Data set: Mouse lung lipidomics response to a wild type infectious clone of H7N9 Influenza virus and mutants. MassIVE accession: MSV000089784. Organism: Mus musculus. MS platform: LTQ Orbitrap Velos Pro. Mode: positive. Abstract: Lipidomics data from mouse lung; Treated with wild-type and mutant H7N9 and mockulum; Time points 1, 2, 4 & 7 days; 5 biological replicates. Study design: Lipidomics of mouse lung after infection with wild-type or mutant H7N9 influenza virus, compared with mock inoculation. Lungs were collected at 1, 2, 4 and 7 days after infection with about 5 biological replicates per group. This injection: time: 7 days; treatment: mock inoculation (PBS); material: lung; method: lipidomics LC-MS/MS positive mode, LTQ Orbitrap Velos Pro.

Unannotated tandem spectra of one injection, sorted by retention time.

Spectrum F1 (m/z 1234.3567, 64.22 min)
(281.1941,252)|(296.1087,297)|(326.1036,257)|(355.1083,236)|(429.1335,435)|(445.1318,404)|(556.6423,295)|(607.4575,241)|(628.7112,271)|(778.9703,234)|(779.6754,283)|(795.7776,239)|(835.7631,336)|(845.6257,335)|(894.9736,269)|(922.9462,280)|(938.0656,304)|(952.6992,582)|(1019.6888,276)|(1027.9861,437)|(1158.7374,278)|(1172.1740,262)|(1176.1632,404)|(1185.0743,318)|(1192.8293,232)|(1199.5311,466)|(1216.1666,1000)|(1217.0763,587)

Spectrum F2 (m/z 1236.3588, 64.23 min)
(281.0648,217)|(327.1300,89)|(355.2095,470)|(429.1801,273)|(431.1894,134)|(445.2238,143)|(551.0659,152)|(555.4777,147)|(564.3313,162)|(628.3776,166)|(718.6846,86)|(756.7625,192)|(799.6357,145)|(882.8374,93)|(895.9081,127)|(981.5831,124)|(1016.2350,255)|(1032.5867,127)|(1150.9109,116)|(1160.4030,88)|(1174.5093,108)|(1176.7771,231)|(1178.9309,127)|(1187.2627,1000)|(1204.6558,198)|(1218.1848,325)|(1219.3750,96)|(1227.4495,449)

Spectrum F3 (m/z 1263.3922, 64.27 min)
(268.0417,94)|(282.2219,125)|(328.0313,85)|(341.0624,200)|(355.1912,612)|(356.1497,303)|(359.0844,148)|(415.2833,156)|(429.1580,507)|(430.1544,785)|(431.1740,394)|(445.0665,216)|(446.2002,106)|(447.2164,127)|(503.2420,296)|(504.0239,192)|(505.3437,149)|(576.9716,125)|(637.4526,87)|(769.5737,1000)|(770.2987,150)|(885.9912,110)|(978.4103,133)|(1171.4613,170)|(1187.5370,319)|(1199.7954,172)|(1201.4418,269)|(1204.7375,183)

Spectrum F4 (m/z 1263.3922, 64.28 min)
(266.9377,85)|(281.0314,365)|(281.9817,241)|(326.0454,170)|(341.1269,463)|(355.0555,988)|(356.0903,466)|(371.0801,245)|(415.9950,99)|(429.1313,850)|(430.1238,825)|(495.7239,240)|(503.2859,817)|(577.2349,96)|(725.2582,224)|(769.5426,1000)|(843.2704,208)|(956.9297,162)|(964.3030,225)|(997.0405,164)|(1058.5706,127)|(1083.0876,170)|(1158.0336,89)|(1168.6393,137)|(1184.4263,172)|(1186.2568,391)|(1200.5127,463)|(1231.4463,86)

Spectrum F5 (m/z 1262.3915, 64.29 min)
(265.0401,45)|(267.0119,35)|(281.1249,51)|(325.0064,39)|(340.9822,151)|(355.0466,697)|(369.1389,30)|(371.1511,75)|(415.0593,93)|(429.1401,1000)|(430.3391,83)|(445.3672,101)|(503.2195,365)|(519.4113,37)|(576.4635,50)|(655.5225,56)|(827.9641,33)|(838.8547,71)|(923.8605,39)|(1056.3123,48)|(1168.9603,55)|(1169.6283,47)|(1185.2058,314)|(1198.6549,31)|(1199.4868,205)|(1204.6688,38)|(1233.1302,30)|(1244.4503,64)

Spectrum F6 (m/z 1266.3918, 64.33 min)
(281.0766,434)|(282.1317,345)|(343.3170,369)|(355.0862,676)|(356.0657,316)|(357.0116,633)|(372.1469,605)|(417.0499,282)|(429.1504,700)|(430.1370,390)|(431.0479,903)|(448.1625,264)|(503.3398,358)|(504.2814,358)|(505.2280,472)|(506.0760,447)|(521.0264,250)|(769.5492,465)|(770.9639,770)|(950.5325,266)|(972.8127,268)|(993.0173,291)|(1145.9054,352)|(1188.8661,1000)|(1189.5225,812)|(1205.0791,281)|(1220.4243,269)|(1248.0793,891)

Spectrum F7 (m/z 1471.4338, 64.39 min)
(311.0930,108)|(430.1763,60)|(503.4329,464)|(573.8669,163)|(599.9271,382)|(601.6511,404)|(741.6030,92)|(847.6265,225)|(851.7640,453)|(855.6656,49)|(869.6387,75)|(873.5802,1000)|(875.4719,203)|(878.5909,203)|(897.5638,459)|(899.8333,110)|(1171.3607,111)|(1247.6598,127)|(1408.8313,233)|(1414.7690,156)|(1416.0562,341)|(1416.7729,137)

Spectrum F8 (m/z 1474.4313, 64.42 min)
(599.6832,212)|(601.4897,682)|(847.5936,146)|(849.6196,304)|(855.6852,171)|(871.6600,270)|(873.6859,1000)|(874.4559,134)|(875.7146,806)|(876.5527,49)|(1014.3042,283)

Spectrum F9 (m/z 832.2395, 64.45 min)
(147.0659,19)|(149.0451,326)|(167.0556,80)|(184.0735,27)|(207.0321,14)|(221.0847,411)|(223.0638,14)|(225.0433,192)|(239.0953,208)|(266.9993,37)|(268.9786,14)|(281.0517,338)|(285.0102,263)|(295.1035,23)|(299.0624,464)|(326.9665,28)|(341.0186,172)|(344.9770,112)|(355.0705,1000)|(359.0293,270)|(373.0815,16)|(400.9857,94)|(415.0375,214)|(418.9965,50)|(429.0895,51)|(460.9523,14)|(475.0049,14)|(489.0570,18)

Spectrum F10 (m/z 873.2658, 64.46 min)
(184.1638,145)|(484.3507,75)|(562.4627,74)|(579.6953,69)|(599.5571,220)|(619.3661,81)|(622.4382,86)|(634.6351,58)|(687.6997,212)|(689.8582,86)|(690.5677,78)|(701.9178,89)|(711.6384,58)|(719.6198,158)|(731.6294,208)|(732.8665,167)|(753.3186,68)|(786.7625,68)|(812.8904,171)|(813.7100,1000)|(814.7454,337)|(826.8612,90)|(829.6646,73)|(830.8958,90)|(836.8984,90)|(838.1255,84)|(854.6990,359)|(855.7163,323)

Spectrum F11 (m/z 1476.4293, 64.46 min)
(356.2074,26)|(357.2141,155)|(430.2464,61)|(447.0971,115)|(600.6001,89)|(601.6013,252)|(628.7725,185)|(771.2869,65)|(856.9139,217)|(857.6918,170)|(874.6177,1000)|(875.6921,902)|(876.6396,410)|(877.5555,188)|(878.5781,232)

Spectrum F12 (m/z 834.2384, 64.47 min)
(149.0450,1000)|(151.0417,121)|(167.0556,209)|(221.0846,720)|(222.0847,176)|(223.0806,161)|(225.0431,413)|(239.0951,384)|(281.0515,563)|(282.0519,200)|(283.0491,222)|(285.0100,731)|(286.0104,242)|(287.0072,262)|(299.0621,721)|(300.0628,272)|(301.0591,290)|(341.0180,175)|(343.0171,115)|(344.9761,231)|(345.9771,120)|(346.9750,134)|(355.0704,624)|(356.0711,276)|(357.0682,391)|(359.0293,345)|(360.0299,155)|(361.0263,196)

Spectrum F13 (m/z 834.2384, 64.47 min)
(221.0275,45)|(266.9781,120)|(267.9504,43)|(268.9508,40)|(281.0502,275)|(282.0237,119)|(283.0288,111)|(341.0013,55)|(342.0177,29)|(343.0060,36)|(355.0731,1000)|(356.0643,594)|(357.0273,625)|(357.7391,24)|(415.0202,25)|(417.0089,20)|(429.0912,99)|(430.0793,93)|(431.0767,107)|(503.1027,101)|(504.1322,122)|(505.1192,178)|(577.1802,32)|(578.1699,34)|(579.1420,56)|(774.6155,28)|(816.0817,42)|(817.1420,64)

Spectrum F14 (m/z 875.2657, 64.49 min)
(184.1005,41)|(275.1861,32)|(321.3437,32)|(323.3492,29)|(587.6996,36)|(599.3602,27)|(601.4294,100)|(602.2953,101)|(663.3652,27)|(674.7003,44)|(690.8667,60)|(691.5896,15)|(733.6207,1000)|(734.6921,603)|(736.0388,21)|(750.5441,15)|(752.7102,55)|(756.8590,33)|(799.9735,27)|(811.9617,127)|(812.9629,23)|(814.8802,18)|(816.7097,55)|(830.1566,40)|(831.6759,856)|(832.7227,579)|(833.5474,21)|(857.7124,58)

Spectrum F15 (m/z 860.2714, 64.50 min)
(184.0743,196)|(355.1328,890)|(429.1042,201)|(474.3287,194)|(475.4235,246)|(503.1134,455)|(576.9844,436)|(645.5822,131)|(652.6462,214)|(675.4624,817)|(741.3414,193)|(759.8683,158)|(767.9387,173)|(769.6942,195)|(771.6379,210)|(772.6031,399)|(773.6271,228)|(798.5557,189)|(799.7190,336)|(800.7097,1000)|(801.6686,864)|(813.8508,201)|(815.2233,344)|(815.9980,143)|(816.8806,137)|(817.7838,211)|(841.8287,411)|(842.7729,633)

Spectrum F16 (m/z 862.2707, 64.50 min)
(208.1201,49)|(325.1966,41)|(355.1946,212)|(356.1520,69)|(357.2564,48)|(473.2575,56)|(504.0968,42)|(505.2124,39)|(563.3672,36)|(577.5621,53)|(579.2019,42)|(655.7574,39)|(677.6398,308)|(722.0002,47)|(729.6298,45)|(742.6992,52)|(763.4976,52)|(775.1479,72)|(775.7942,60)|(788.7058,42)|(802.6785,1000)|(803.6490,505)|(804.7664,60)|(816.8086,62)|(817.4381,99)|(828.4346,59)|(833.8964,36)|(844.8893,94)

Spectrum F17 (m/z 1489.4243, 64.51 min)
(599.6838,488)|(908.4786,511)|(968.1720,1000)|(1101.3925,690)|(1340.4249,980)|(1341.6289,235)|(1427.4333,849)|(1428.2147,359)|(1473.2516,882)

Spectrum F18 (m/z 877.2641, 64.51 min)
(249.2228,76)|(281.1353,70)|(355.1595,109)|(356.1132,199)|(371.2601,111)|(372.2461,170)|(429.1875,117)|(445.2426,115)|(446.2424,71)|(520.1013,84)|(575.9862,108)|(603.6764,107)|(639.5428,69)|(734.7228,105)|(735.7355,1000)|(736.8239,944)|(754.7837,87)|(781.9561,68)|(796.0055,72)|(800.6750,74)|(817.8317,120)|(818.6346,93)|(824.7947,72)|(831.7911,110)|(832.9666,213)|(833.6965,442)|(834.7655,232)|(859.7734,348)

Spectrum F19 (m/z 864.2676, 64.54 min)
(184.0471,80)|(251.1770,36)|(342.0352,31)|(355.1353,70)|(356.0278,32)|(357.2146,40)|(401.0811,29)|(429.3844,36)|(576.6655,30)|(580.1470,31)|(634.7098,32)|(657.7673,49)|(678.5453,49)|(679.8118,44)|(681.6127,113)|(723.8500,29)|(739.9927,44)|(745.3955,34)|(782.6604,71)|(801.9680,32)|(803.8423,68)|(804.6779,92)|(805.6095,1000)|(818.8173,105)|(828.9506,39)|(845.9053,103)|(846.9319,99)|(847.8696,61)

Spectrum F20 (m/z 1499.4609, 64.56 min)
(599.5765,84)|(600.4789,44)|(601.5353,320)|(623.6673,114)|(624.6475,47)|(626.6198,150)|(723.3771,254)|(753.7437,36)|(849.5405,141)|(850.6545,172)|(856.4900,163)|(869.8767,102)|(873.6703,350)|(874.7188,191)|(875.6495,193)|(877.4153,67)|(879.5292,413)|(880.4847,406)|(882.3690,124)|(895.5259,88)|(897.6362,374)|(898.9435,1000)|(899.7004,867)|(900.5718,591)|(924.6715,191)|(1242.9902,83)|(1439.4189,172)

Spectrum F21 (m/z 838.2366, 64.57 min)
(146.9819,422)|(149.0450,264)|(151.0415,184)|(184.0733,253)|(221.0845,180)|(222.0843,114)|(223.0811,223)|(225.0434,117)|(239.0950,105)|(241.0910,107)|(283.0482,174)|(287.0061,146)|(299.0612,147)|(300.0618,106)|(301.0592,240)|(302.0584,111)|(303.0563,103)|(355.0696,134)|(356.0710,183)|(357.0681,462)|(358.0680,384)|(359.0645,375)|(361.0289,129)|(419.0337,108)|(653.6020,107)|(654.6124,1000)|(655.6286,183)|(778.6063,459)

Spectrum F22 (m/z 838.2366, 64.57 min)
(269.0211,68)|(281.0338,78)|(282.0334,62)|(283.0484,159)|(284.0678,76)|(285.0359,75)|(355.0804,179)|(356.1110,244)|(357.0892,622)|(358.0861,464)|(359.0803,417)|(360.0974,144)|(361.0931,55)|(431.1263,56)|(432.1427,68)|(433.1797,69)|(505.2152,57)|(506.1409,86)|(507.1589,119)|(508.1534,53)|(653.7350,66)|(655.6465,54)|(777.9659,77)|(778.7017,1000)|(779.6675,619)|(820.0101,49)|(821.1586,65)|(838.2344,161)

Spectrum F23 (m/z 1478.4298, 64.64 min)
(599.8843,56)|(602.5086,539)|(603.7224,568)|(749.7274,194)|(835.6301,133)|(874.6344,194)|(875.6353,1000)|(876.5488,713)|(877.6556,472)|(878.6470,311)|(879.7709,242)|(902.6394,235)|(1197.8757,278)|(1448.3424,163)|(1460.1715,201)

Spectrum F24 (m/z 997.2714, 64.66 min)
(107.9723,17)|(163.0624,24)|(223.0635,41)|(237.0795,1000)|(238.0801,216)|(239.0755,175)|(240.1464,19)|(241.1508,20)|(242.8661,22)|(252.2519,25)|(305.8820,23)|(311.0963,32)|(388.4536,19)|(443.7457,25)|(530.4675,20)|(545.0900,19)|(550.4979,20)|(557.1107,23)|(653.6017,28)|(698.9482,24)|(755.2479,21)|(765.1158,19)|(806.8660,23)|(833.3450,22)|(906.6354,21)

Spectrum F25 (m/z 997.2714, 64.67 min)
(207.0401,62)|(236.9859,1000)|(237.9583,303)|(238.9523,222)|(281.0484,53)|(311.0679,180)|(312.0868,42)|(340.9547,63)|(355.0118,78)|(356.1019,43)|(357.0703,52)|(371.0694,60)|(372.1343,48)|(373.0213,49)|(385.0397,45)|(428.9805,55)|(447.0495,80)|(460.1796,44)|(503.1046,41)|(505.2034,42)|(519.1053,39)|(607.2619,41)|(609.2498,64)|(835.6730,332)|(836.6621,162)|(966.2583,58)|(979.9008,102)|(980.9298,66)

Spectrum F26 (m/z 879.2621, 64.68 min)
(183.9278,87)|(356.0923,73)|(373.0774,64)|(415.1755,74)|(430.1496,84)|(446.1566,71)|(523.5691,64)|(597.5605,196)|(599.6324,88)|(607.6224,72)|(693.5610,69)|(715.7938,61)|(722.2823,61)|(737.7042,1000)|(738.7225,958)|(767.6207,63)|(783.7625,65)|(786.2152,86)|(792.5367,65)|(794.7137,63)|(815.6887,175)|(819.5079,93)|(820.5852,168)|(821.6964,87)|(833.8650,96)|(843.9877,100)|(860.7332,147)|(861.9082,391)

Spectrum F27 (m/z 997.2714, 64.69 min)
(207.0193,42)|(237.0095,1000)|(238.0261,353)|(266.9602,35)|(281.0154,79)|(311.0492,104)|(312.0266,62)|(342.0249,41)|(355.1192,112)|(356.0610,81)|(371.0547,96)|(372.1412,61)|(385.2278,49)|(429.1620,69)|(430.1786,63)|(445.1239,62)|(446.0876,51)|(459.1278,39)|(460.1313,47)|(504.1627,43)|(533.2408,42)|(534.2474,42)|(608.2417,40)|(682.2803,46)|(835.7192,239)|(965.2472,36)|(979.0259,92)|(979.9686,74)

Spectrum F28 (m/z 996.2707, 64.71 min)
(206.9827,29)|(236.9992,1000)|(266.9763,52)|(281.0216,43)|(311.1044,127)|(324.9487,15)|(341.0456,48)|(355.0859,147)|(371.0242,77)|(385.1370,62)|(429.1260,74)|(445.0740,76)|(459.0576,47)|(503.1119,60)|(519.1427,29)|(533.1226,76)|(593.3565,24)|(607.2261,71)|(681.2324,45)|(834.6917,24)|(849.4948,15)|(934.9875,17)|(935.8330,18)|(937.9502,14)|(963.3086,20)|(964.3101,18)|(977.9231,75)|(978.8781,42)

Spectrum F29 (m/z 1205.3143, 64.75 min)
(266.9454,673)|(282.1885,187)|(285.0514,214)|(311.9732,115)|(325.0566,318)|(341.0118,575)|(342.0977,151)|(355.0635,1000)|(356.1249,844)|(357.3665,197)|(371.1673,541)|(372.1951,248)|(414.9421,97)|(429.1837,417)|(430.0665,820)|(445.1491,947)|(446.4576,581)|(503.0543,138)|(519.1185,108)|(520.2998,192)|(536.0751,138)|(592.1085,123)|(652.1494,106)|(950.2898,138)|(971.7400,179)|(1091.2493,170)|(1173.0254,107)|(1187.2803,797)

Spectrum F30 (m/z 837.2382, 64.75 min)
(146.9818,226)|(149.0450,357)|(151.0418,125)|(184.0733,133)|(221.0847,264)|(222.0848,166)|(223.0803,180)|(239.0947,133)|(282.0515,119)|(283.0491,209)|(285.0091,126)|(287.0063,139)|(299.0620,192)|(300.0624,159)|(301.0594,249)|(302.0602,170)|(355.0697,235)|(356.0710,363)|(357.0683,580)|(358.0683,446)|(359.0640,210)|(361.0266,198)|(362.0259,117)|(652.5995,148)|(653.6040,1000)|(654.6140,482)|(777.5978,291)|(778.6044,210)

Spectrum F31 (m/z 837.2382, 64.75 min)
(266.9144,40)|(268.9339,49)|(280.9557,73)|(282.0067,60)|(282.9842,104)|(283.9806,65)|(284.9228,36)|(355.0304,173)|(356.0275,287)|(357.0056,436)|(358.0266,353)|(359.0322,186)|(360.0246,82)|(431.1479,49)|(432.0369,45)|(433.0306,47)|(434.2007,36)|(505.1676,51)|(506.1814,88)|(507.0964,55)|(508.0981,48)|(651.6456,49)|(652.5724,81)|(653.7504,53)|(776.6600,59)|(777.6331,1000)|(778.6428,610)|(820.0465,78)

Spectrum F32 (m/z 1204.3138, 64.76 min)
(251.0117,77)|(266.9622,194)|(281.1574,335)|(308.9807,86)|(325.0232,364)|(341.0471,405)|(355.1555,713)|(371.1431,842)|(415.1384,74)|(429.0914,1000)|(445.0964,915)|(503.2121,121)|(519.2805,167)|(576.2922,54)|(617.8132,126)|(631.7034,74)|(680.8013,75)|(814.5104,52)|(823.8342,50)|(899.5090,59)|(901.1465,90)|(903.0327,104)|(907.5946,48)|(953.7485,116)|(1116.2498,120)|(1135.0649,82)|(1145.3606,115)|(1186.0692,243)

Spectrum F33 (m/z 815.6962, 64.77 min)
(184.0411,1000)|(185.0055,109)|(185.9978,24)|(630.6093,39)|(755.7587,26)|(756.7371,11)|(757.6636,16)|(796.7924,56)|(797.7927,166)

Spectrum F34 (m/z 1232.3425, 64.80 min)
(279.2146,308)|(340.8782,432)|(355.1089,317)|(371.2465,528)|(429.2247,673)|(445.2446,1000)|(585.5024,251)|(593.2698,145)|(603.4263,112)|(776.9199,753)|(807.5226,144)|(844.6709,284)|(860.4670,116)|(898.0277,177)|(903.0325,290)|(923.7799,173)|(954.1342,203)|(997.1461,177)|(1033.0547,145)|(1062.1117,175)|(1102.7028,212)|(1142.3658,194)|(1154.2177,174)|(1171.7223,166)|(1172.7233,419)|(1182.0024,158)|(1196.1890,322)|(1213.9974,318)

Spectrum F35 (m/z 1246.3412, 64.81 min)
(384.9190,421)|(549.5878,260)|(574.9720,518)|(604.8926,243)|(637.2858,377)|(654.1479,222)|(809.6898,105)|(870.5343,277)|(915.7759,497)|(926.8491,562)|(929.0374,543)|(972.0940,753)|(976.0737,214)|(1004.2461,164)|(1045.6107,106)|(1081.1344,1000)|(1158.4550,136)|(1198.3540,851)|(1215.8854,588)|(1227.8708,198)|(1228.6484,389)

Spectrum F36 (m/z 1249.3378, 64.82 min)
(417.0742,102)|(435.1576,295)|(445.1969,272)|(504.2010,556)|(607.4391,151)|(713.1383,329)|(755.7051,540)|(800.6069,781)|(835.6051,455)|(849.9393,385)|(881.0919,615)|(984.8373,1000)|(1002.0493,512)|(1008.0264,263)|(1063.1986,509)|(1164.4478,264)|(1171.2864,387)|(1189.0959,276)|(1191.0513,224)|(1207.5931,414)|(1213.0042,371)

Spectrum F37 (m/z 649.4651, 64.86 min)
(347.2544,24)|(348.1625,24)|(349.1646,11)|(385.2372,31)|(386.2292,48)|(387.2669,21)|(441.3160,214)|(442.3245,515)|(443.2955,222)|(536.3940,11)|(591.4189,16)|(592.4646,153)|(593.4625,126)|(649.4566,1000)

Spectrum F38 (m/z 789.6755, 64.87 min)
(184.0384,1000)|(184.9974,109)|(186.0046,19)|(604.6669,42)|(648.7195,14)|(729.7716,23)|(770.9003,29)|(771.7732,103)

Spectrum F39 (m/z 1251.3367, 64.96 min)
(289.1502,285)|(296.1606,192)|(581.2719,366)|(626.3086,455)|(643.5398,305)|(647.5656,1000)|(764.9578,325)|(796.7357,454)|(797.6163,323)|(804.0894,450)|(838.8802,523)|(948.0187,390)|(952.3173,456)|(959.1409,235)|(965.1829,812)|(980.6158,585)|(997.3158,379)|(1027.4625,613)|(1081.1632,451)|(1103.7831,354)|(1149.1984,465)|(1188.1278,378)|(1189.1970,194)|(1191.4253,679)|(1217.1287,424)|(1233.2041,450)|(1236.8735,491)

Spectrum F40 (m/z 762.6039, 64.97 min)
(184.0077,1000)|(185.0216,39)|(283.0472,12)|(506.2199,14)|(507.1982,15)|(524.4711,10)|(577.5665,96)|(607.4922,21)|(620.7227,11)|(621.6506,69)|(638.5911,18)|(663.4698,238)|(664.4349,13)|(699.6437,15)|(717.7665,54)|(743.6837,11)|(744.7203,41)|(745.7238,34)

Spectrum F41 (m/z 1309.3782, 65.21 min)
(265.1612,83)|(269.9870,41)|(281.1152,34)|(354.9793,260)|(356.0313,67)|(429.0575,164)|(430.1235,69)|(501.5009,52)|(503.0933,76)|(504.1642,252)|(519.3309,45)|(619.6311,92)|(858.7887,60)|(890.3005,144)|(980.4546,165)|(1151.2297,64)|(1245.2275,117)|(1260.5740,757)|(1261.2993,1000)|(1275.4872,421)|(1291.9684,221)

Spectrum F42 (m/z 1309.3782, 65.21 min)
(281.2466,130)|(326.9127,51)|(355.1906,254)|(415.2007,40)|(429.1339,147)|(430.1447,238)|(446.0968,73)|(502.6642,65)|(503.2680,316)|(504.1402,129)|(582.4420,48)|(765.6367,57)|(898.0521,75)|(900.7476,38)|(926.4084,34)|(1032.9707,51)|(1183.8356,49)|(1208.0707,66)|(1225.0999,41)|(1245.9225,79)|(1259.3523,376)|(1260.4595,1000)|(1266.9124,72)|(1274.3477,361)|(1279.7734,157)|(1280.5076,46)|(1290.8264,151)|(1293.7491,66)

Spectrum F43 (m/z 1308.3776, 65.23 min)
(281.1170,68)|(294.9956,51)|(325.0266,164)|(327.7693,56)|(341.0422,128)|(355.1383,52)|(371.3034,24)|(429.1701,165)|(577.3423,22)|(724.5573,88)|(757.6486,44)|(795.2300,33)|(896.7650,29)|(942.7268,95)|(1080.0898,84)|(1190.0011,52)|(1194.1271,52)|(1220.6255,65)|(1246.4445,72)|(1248.0406,62)|(1250.7715,39)|(1259.3616,1000)|(1260.5920,24)|(1263.3679,61)|(1264.1920,23)|(1272.7650,111)|(1273.5668,98)|(1280.3329,68)

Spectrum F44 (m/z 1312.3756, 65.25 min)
(283.0847,29)|(342.1795,150)|(356.1951,44)|(357.1012,20)|(370.1530,30)|(417.1445,48)|(430.5184,64)|(503.0981,51)|(526.4110,37)|(581.2218,54)|(661.7919,49)|(690.7690,45)|(727.3191,30)|(935.9492,75)|(1056.6475,66)|(1091.2775,63)|(1124.0057,38)|(1249.4578,130)|(1252.9554,44)|(1263.3800,1000)|(1277.6731,344)

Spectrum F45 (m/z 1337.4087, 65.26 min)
(281.0609,128)|(300.0268,156)|(324.9997,155)|(341.1496,290)|(355.1423,1000)|(356.2437,417)|(357.2596,128)|(369.1827,114)|(371.1602,162)|(415.0507,257)|(416.0204,143)|(429.1467,727)|(430.1207,172)|(431.0874,952)|(440.7981,97)|(445.3180,114)|(503.0384,125)|(504.1072,272)|(505.1859,252)|(521.1420,130)|(687.5361,139)|(835.8575,117)|(889.6981,104)|(1023.4161,193)|(1260.0824,236)|(1261.4114,384)|(1274.5391,104)|(1275.3872,650)

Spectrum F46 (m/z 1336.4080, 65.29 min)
(281.0509,175)|(324.9771,94)|(341.0988,367)|(341.8293,43)|(355.1059,667)|(355.8875,64)|(371.1858,95)|(415.0433,140)|(429.1287,1000)|(445.1755,241)|(503.1688,532)|(518.4518,61)|(577.1270,120)|(713.6895,48)|(755.3804,46)|(829.3020,50)|(839.9012,78)|(917.9043,67)|(976.4949,71)|(1051.4774,86)|(1112.3167,74)|(1259.4379,399)|(1273.4406,364)|(1277.9493,49)|(1290.8345,51)|(1299.5613,112)|(1318.3304,156)|(1319.1493,56)

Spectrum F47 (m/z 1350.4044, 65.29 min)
(796.2137,442)|(962.8250,78)|(1245.6538,1000)|(1248.0846,255)|(1251.2510,494)|(1331.4220,517)|(1332.0581,712)

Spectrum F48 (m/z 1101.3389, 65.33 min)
(111.9522,16)|(131.8519,13)|(149.0453,34)|(163.0601,48)|(166.9771,15)|(181.0695,15)|(223.0641,79)|(225.0425,23)|(236.0925,14)|(237.0792,1000)|(238.0799,209)|(239.0758,135)|(268.7045,16)|(311.0972,47)|(316.1748,14)|(342.1276,17)|(355.8756,18)|(563.2479,14)|(591.7637,14)|(688.2875,17)|(900.1508,16)|(1004.7039,14)|(1090.0146,16)

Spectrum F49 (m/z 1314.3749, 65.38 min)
(342.0007,228)|(430.1421,218)|(433.1988,255)|(506.1535,293)|(543.4382,212)|(578.2880,230)|(662.3178,283)|(847.0275,459)|(973.9301,304)|(1066.0707,292)|(1183.9802,229)|(1264.7633,1000)

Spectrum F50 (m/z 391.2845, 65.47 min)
(113.0673,347)|(148.9471,944)|(166.9616,192)|(233.0016,12)|(251.0919,14)|(261.0383,220)|(279.1431,1000)|(280.0242,22)|(289.0717,15)|(307.1825,11)|(328.2113,22)|(331.3178,25)|(345.2853,12)|(346.2527,18)|(355.2411,11)|(373.2676,110)|(374.1534,13)

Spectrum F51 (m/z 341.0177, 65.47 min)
(91.0572,8)|(95.0855,19)|(109.1008,13)|(159.8676,7)|(170.9062,7)|(183.0623,9)|(196.2142,8)|(209.0772,16)|(253.0648,8)|(285.0103,16)|(289.9227,8)|(294.7693,9)|(295.7838,7)|(324.9872,404)|(341.0183,1000)
